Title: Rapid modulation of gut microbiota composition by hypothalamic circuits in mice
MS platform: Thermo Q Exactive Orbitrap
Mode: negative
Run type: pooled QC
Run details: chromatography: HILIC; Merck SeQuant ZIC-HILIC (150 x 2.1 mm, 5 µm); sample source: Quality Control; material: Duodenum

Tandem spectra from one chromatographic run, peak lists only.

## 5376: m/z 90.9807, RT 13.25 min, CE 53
(51.1407,84.3)|(52.7896,81.3)|(53.5791,86.3)|(53.9717,80.0)|(57.1929,90.7)|(62.6882,100.0)

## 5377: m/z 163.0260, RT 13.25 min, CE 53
(61.9884,79.0)|(91.9917,100.0)|(92.9869,83.7)|(99.0292,88.7)|(106.9774,97.8)

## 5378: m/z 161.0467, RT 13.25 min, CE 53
(53.5354,64.2)|(84.3083,65.7)|(91.9924,100.0)|(95.8771,60.7)|(101.5006,66.6)|(113.6117,84.7)

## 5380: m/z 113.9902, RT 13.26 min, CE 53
(68.9958,78.2)|(69.9995,100.0)|(74.9091,56.7)|(79.9398,60.9)|(89.0523,59.7)

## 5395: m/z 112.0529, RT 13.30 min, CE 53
(51.3030,4.5)|(52.7988,4.8)|(112.0531,100.0)

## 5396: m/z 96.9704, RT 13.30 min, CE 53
(78.9595,100.0)|(96.9705,7.4)

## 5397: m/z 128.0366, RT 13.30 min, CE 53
(63.9375,9.1)|(70.5025,8.6)|(82.5491,8.2)|(91.9924,11.5)|(128.0366,100.0)

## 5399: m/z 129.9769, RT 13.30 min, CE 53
(61.9883,100.0)|(68.9017,3.9)|(87.0221,3.9)|(88.0408,8.9)|(110.0021,4.3)

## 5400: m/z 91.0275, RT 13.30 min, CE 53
(53.8924,76.7)|(76.9147,100.0)|(79.9978,87.8)

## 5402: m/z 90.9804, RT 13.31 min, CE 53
(53.1741,80.8)|(54.7203,84.1)|(54.7957,87.6)|(73.0819,100.0)

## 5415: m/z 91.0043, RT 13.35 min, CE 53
(54.5480,72.5)|(56.3482,74.6)|(61.7228,100.0)|(67.2797,92.6)|(74.0754,84.9)|(76.5297,81.7)|(81.8811,96.1)

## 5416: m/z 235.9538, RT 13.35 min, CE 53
(58.9589,3.3)|(61.9883,100.0)|(87.9260,5.9)

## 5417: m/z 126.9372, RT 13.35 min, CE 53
(60.0263,6.7)|(82.9466,100.0)|(91.9881,8.0)|(91.9928,18.5)|(111.9271,9.5)

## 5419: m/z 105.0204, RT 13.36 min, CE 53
(51.0973,11.4)|(59.0138,100.0)|(69.2712,14.3)|(94.8608,14.2)|(105.0203,19.6)

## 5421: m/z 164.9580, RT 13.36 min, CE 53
(63.2947,4.5)|(78.9594,100.0)|(87.4116,4.3)|(91.3703,4.1)|(96.9612,5.4)|(96.9706,19.2)|(103.4514,4.7)|(126.7961,4.9)

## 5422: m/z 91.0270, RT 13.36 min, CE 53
(53.6727,75.8)|(60.3785,86.5)|(62.7418,100.0)|(68.6529,86.7)|(72.6507,94.6)|(75.0126,90.0)|(85.5306,90.3)

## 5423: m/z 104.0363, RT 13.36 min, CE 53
(59.0010,24.8)|(63.0847,19.9)|(72.0095,41.9)|(74.0252,100.0)|(104.0369,52.9)

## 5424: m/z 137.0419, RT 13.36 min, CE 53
(67.0938,32.8)|(91.9899,39.7)|(92.0482,100.0)|(93.0353,85.5)|(137.0420,49.5)

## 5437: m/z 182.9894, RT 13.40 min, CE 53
(68.9959,100.0)|(112.9871,24.1)

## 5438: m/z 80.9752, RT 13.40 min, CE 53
(50.4860,71.4)|(59.2172,80.2)|(62.4387,100.0)|(71.3405,97.1)|(73.7107,83.8)|(77.5768,86.7)

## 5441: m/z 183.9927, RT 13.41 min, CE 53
(50.0328,6.7)|(66.0182,8.1)|(68.9959,100.0)|(69.9994,40.1)|(91.9923,15.0)|(113.9905,22.3)

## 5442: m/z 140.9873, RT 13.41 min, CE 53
(55.7835,81.8)|(84.9021,93.3)|(99.4324,100.0)|(102.7045,95.2)|(113.3174,97.4)|(133.8114,97.5)

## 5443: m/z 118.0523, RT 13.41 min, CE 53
(72.0090,36.2)|(74.0250,100.0)|(91.9883,52.6)|(91.9942,60.7)

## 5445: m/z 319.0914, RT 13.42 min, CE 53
(53.5972,5.0)|(61.9883,100.0)|(62.2223,5.4)|(66.1092,5.8)|(77.4832,6.5)|(92.1698,6.1)|(97.3507,6.1)

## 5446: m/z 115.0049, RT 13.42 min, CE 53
(52.6657,100.0)|(63.8816,81.9)|(66.2219,86.5)|(75.1037,82.7)|(82.8831,93.9)|(104.4272,88.4)|(104.4639,97.4)

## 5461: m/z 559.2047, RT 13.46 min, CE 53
(78.9595,100.0)|(91.9919,3.6)|(168.0443,9.1)|(242.0808,9.7)|(302.1021,5.7)

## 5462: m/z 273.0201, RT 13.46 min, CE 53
(57.0738,11.3)|(66.9636,14.2)|(68.9958,100.0)|(89.0253,36.4)|(89.8849,11.6)|(91.9896,27.6)|(112.9869,19.5)|(126.0632,13.3)

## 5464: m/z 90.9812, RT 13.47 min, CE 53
(51.1251,64.4)|(55.0354,65.5)|(66.3152,76.2)|(82.0341,100.0)|(85.3322,84.2)

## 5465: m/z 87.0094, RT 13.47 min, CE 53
(54.4445,72.7)|(55.4354,84.0)|(61.7122,100.0)|(74.9248,95.6)

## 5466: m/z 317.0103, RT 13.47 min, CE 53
(63.9707,38.7)|(71.0142,53.7)|(74.9713,37.5)|(91.9909,100.0)|(115.0054,43.6)|(127.0429,43.8)|(188.1289,40.6)

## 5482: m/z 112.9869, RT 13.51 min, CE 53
(68.9958,100.0)|(112.9872,3.9)

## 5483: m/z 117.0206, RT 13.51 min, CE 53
(53.0869,16.1)|(62.7463,17.7)|(73.0297,100.0)|(91.9921,24.3)|(96.7296,17.9)|(117.0210,24.2)

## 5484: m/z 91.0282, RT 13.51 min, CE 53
(53.6728,72.4)|(67.1230,89.5)|(71.1354,100.0)|(76.8623,75.3)

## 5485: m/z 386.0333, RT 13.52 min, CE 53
(91.9908,100.0)|(111.0709,42.7)|(128.0376,47.2)|(343.7407,56.2)

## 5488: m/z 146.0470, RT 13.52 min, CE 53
(69.0331,47.8)|(83.9236,50.4)|(91.9903,100.0)|(102.0579,72.1)|(110.0502,53.3)

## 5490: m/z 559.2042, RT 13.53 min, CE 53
(65.0763,12.1)|(78.9594,100.0)|(91.9881,28.8)|(91.9940,30.2)|(158.1887,17.3)|(315.8773,15.5)|(433.9737,14.7)|(546.0266,15.7)

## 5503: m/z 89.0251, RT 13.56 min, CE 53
(54.1920,3.2)|(56.5388,2.6)|(61.5214,3.1)|(71.0139,3.9)|(89.0251,100.0)

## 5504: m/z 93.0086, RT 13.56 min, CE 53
(50.6081,41.5)|(56.4139,49.9)|(65.0144,42.7)|(65.7491,39.4)|(68.2419,41.3)|(69.9866,54.3)|(93.0103,100.0)

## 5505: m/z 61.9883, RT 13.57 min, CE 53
(61.9883,100.0)

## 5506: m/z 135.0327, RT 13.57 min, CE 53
(65.0147,28.5)|(75.0091,11.4)|(89.0249,16.1)|(92.0262,100.0)|(135.0323,55.2)

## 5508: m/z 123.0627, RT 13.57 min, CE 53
(75.0132,52.5)|(77.0287,100.0)|(91.9908,73.2)|(109.1407,28.9)

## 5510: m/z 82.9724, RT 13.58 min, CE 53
(51.3897,83.3)|(58.8210,100.0)|(66.8557,91.7)

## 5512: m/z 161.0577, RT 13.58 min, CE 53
(53.1381,65.9)|(53.2565,70.7)|(56.9159,74.5)|(91.9917,100.0)

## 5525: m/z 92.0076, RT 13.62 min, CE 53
(57.2619,75.2)|(61.4907,100.0)|(63.2691,88.2)|(69.7799,81.0)

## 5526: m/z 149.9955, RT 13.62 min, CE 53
(66.0053,44.4)|(81.0931,44.8)|(91.9920,69.2)|(106.0061,77.9)|(149.9959,100.0)

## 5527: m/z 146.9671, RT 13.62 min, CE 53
(61.9883,100.0)

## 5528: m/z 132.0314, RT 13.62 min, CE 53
(68.3088,36.8)|(73.5078,47.7)|(88.0411,100.0)|(94.7844,40.9)|(109.0672,44.0)|(115.0055,46.9)

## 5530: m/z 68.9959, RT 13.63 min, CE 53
(56.5303,100.0)|(63.4256,95.3)

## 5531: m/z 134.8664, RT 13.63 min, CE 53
(65.0146,34.4)|(66.0098,10.5)|(73.0187,7.4)|(89.0251,11.8)|(92.0262,77.2)|(97.9272,7.6)|(134.8670,100.0)

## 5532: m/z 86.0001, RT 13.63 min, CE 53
(53.3007,11.5)|(53.3149,10.9)|(54.3247,10.6)|(68.6648,11.7)|(86.0001,100.0)

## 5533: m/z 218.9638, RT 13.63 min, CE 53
(76.9704,14.0)|(154.9488,100.0)|(172.9601,14.3)|(193.8897,9.1)
